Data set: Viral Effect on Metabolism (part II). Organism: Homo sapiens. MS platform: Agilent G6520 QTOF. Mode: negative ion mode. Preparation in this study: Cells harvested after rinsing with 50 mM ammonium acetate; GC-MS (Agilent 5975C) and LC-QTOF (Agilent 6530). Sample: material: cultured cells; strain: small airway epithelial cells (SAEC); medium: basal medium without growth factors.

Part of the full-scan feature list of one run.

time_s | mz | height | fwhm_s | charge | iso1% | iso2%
232 | 439.079 | 1.6e3 | 17 | - | - | -
232 | 135.971 | 1.5e3 | 63 | - | - | -
232 | 723.181 | 1.3e3 | 20 | - | - | -
232 | 275.106 | 1.1e3 | 12 | - | - | -
232 | 510.159 | 1.1e3 | 20 | - | - | -
232 | 401.305 | 1.1e3 | 20 | - | - | -
232 | 398.121 | 1.1e3 | 23 | - | - | -
232 | 295.224 | 1.0e3 | 8 | - | - | -
233 | 212.087 | 1.9e3 | 18 | - | - | -
233 | 499.140 | 1.2e3 | 11 | - | - | -
233 | 424.113 | 1.2e3 | 31 | - | - | -
233 | 837.300 | 9.7e2 | 16 | - | - | -
234 | 779.469 | 2.3e3 | 15 | 1 | 51 | -
234 | 535.301 | 1.6e3 | 14 | 1 | 43 | -
234 | 251.203 | 1.2e3 | 9 | - | - | -
234 | 283.030 | 1.0e3 | 15 | - | - | -
235 | 380.976 | 2.0e3 | 38 | - | - | -
235 | 242.220 | 1.8e3 | 13 | - | - | -
235 | 533.287 | 1.5e3 | 18 | 1 | 29 | -
235 | 701.359 | 1.4e3 | 14 | - | - | -
235 | 383.066 | 1.3e3 | 23 | - | - | -
235 | 759.148 | 1.2e3 | 22 | - | - | -
235 | 125.009 | 1.1e3 | 66 | - | - | -
236 | 511.301 | 1.4e3 | 12 | - | - | -
236 | 194.058 | 1.4e3 | 16 | - | - | -
236 | 297.148 | 1.2e3 | 5 | - | - | -
236 | 131.030 | 1.0e3 | 18 | - | - | -
237 | 344.117 | 2.4e3 | 27 | - | - | -
237 | 417.033 | 1.2e3 | 51 | - | - | -
237 | 251.199 | 1.2e3 | 15 | - | - | -
238 | 365.100 | 1.8e3 | 25 | - | - | -
238 | 357.180 | 1.1e3 | 15 | - | - | -
239 | 354.853 | 1.0e3 | 93 | - | - | -
240 | 286.104 | 1.7e3 | 11 | - | - | -
240 | 116.963 | 1.6e3 | 35 | - | - | -
241 | 851.406 | 1.4e3 | 16 | 1 | 55 | -
241 | 275.103 | 1.2e3 | 9 | - | - | -
241 | 239.123 | 1.1e3 | 14 | - | - | -
241 | 157.031 | 1.0e3 | 37 | - | - | -
242 | 261.058 | 1.5e3 | 28 | - | - | -
242 | 357.185 | 1.1e3 | 9 | - | - | -
243 | 447.134 | 1.6e3 | 10 | - | - | -
243 | 214.052 | 1.3e3 | 15 | - | - | -
243 | 248.051 | 1.2e3 | 28 | - | - | -
244 | 507.273 | 2.8e3 | 11 | 1 | 32 | -
244 | 956.972 | 1.9e3 | 4 | - | - | -
244 | 311.164 | 1.8e3 | 26 | - | - | -
244 | 119.136 | 1.6e3 | 9 | - | - | -
244 | 214.049 | 1.4e3 | 44 | - | - | -
244 | 347.010 | 1.1e3 | 80 | - | - | -
244 | 406.111 | 9.9e2 | 25 | - | - | -
244 | 882.997 | 9.9e2 | 82 | - | - | -
244 | 611.263 | 9.4e2 | 11 | - | - | -
244 | 285.263 | 9.1e2 | 11 | - | - | -
245 | 269.147 | 2.4e3 | 14 | - | - | -
245 | 315.253 | 2.0e3 | 41 | - | - | -
245 | 202.055 | 1.7e3 | 12 | - | - | -
245 | 388.815 | 1.2e3 | 142 | - | - | -
245 | 181.063 | 9.2e2 | 28 | - | - | -
246 | 483.271 | 2.5e3 | 13 | 1 | 37 | -
246 | 330.077 | 9.4e2 | 15 | - | - | -
247 | 235.181 | 2.6e3 | 109 | - | - | -
247 | 344.134 | 1.9e3 | 8 | - | - | -
247 | 205.054 | 1.9e3 | 95 | - | - | -
247 | 291.103 | 1.5e3 | 34 | - | - | -
247 | 265.149 | 1.2e3 | 81 | - | - | -
247 | 351.099 | 1.1e3 | 21 | - | - | -
248 | 70.067 | 1.9e3 | 35 | - | - | -
249 | 132.997 | 1.2e3 | 62 | - | - | -
250 | 323.255 | 2.0e3 | 15 | - | - | -
250 | 497.146 | 1.5e3 | 41 | - | - | -
250 | 262.074 | 1.4e3 | 59 | - | - | -
250 | 498.138 | 1.1e3 | 8 | - | - | -
251 | 346.129 | 2.1e3 | 37 | - | - | -
251 | 614.221 | 9.2e2 | 13 | - | - | -
252 | 253.020 | 2.4e3 | 27 | - | - | -
252 | 619.230 | 2.3e3 | 33 | - | - | -
252 | 212.068 | 1.9e3 | 13 | - | - | -
252 | 318.117 | 1.8e3 | 31 | - | - | -
252 | 406.112 | 1.5e3 | 52 | - | - | -
253 | 297.142 | 2.6e3 | 36 | - | - | -
253 | 295.126 | 2.2e3 | 31 | - | - | -
253 | 250.019 | 1.8e3 | 18 | - | - | -
253 | 157.069 | 1.1e3 | 14 | - | - | -
253 | 293.181 | 1.1e3 | 18 | - | - | -
253 | 461.038 | 1.1e3 | 22 | - | - | -
253 | 339.032 | 9.9e2 | 6 | - | - | -
254 | 211.065 | 2.6e3 | 76 | - | - | -
254 | 598.249 | 2.3e3 | 31 | - | - | -
254 | 272.108 | 2.0e3 | 31 | - | - | -
254 | 194.058 | 1.4e3 | 35 | - | - | -
254 | 334.142 | 1.0e3 | 22 | - | - | -
255 | 258.156 | 1.4e3 | 11 | - | - | -
255 | 355.154 | 1.3e3 | 27 | - | - | -
255 | 388.124 | 1.2e3 | 31 | - | - | -
255 | 423.038 | 9.8e2 | 7 | - | - | -
256 | 635.204 | 1.5e3 | 30 | - | - | -
256 | 839.263 | 1.4e3 | 47 | - | - | -
256 | 413.116 | 1.0e3 | 19 | - | - | -
256 | 257.137 | 9.5e2 | 25 | - | - | -
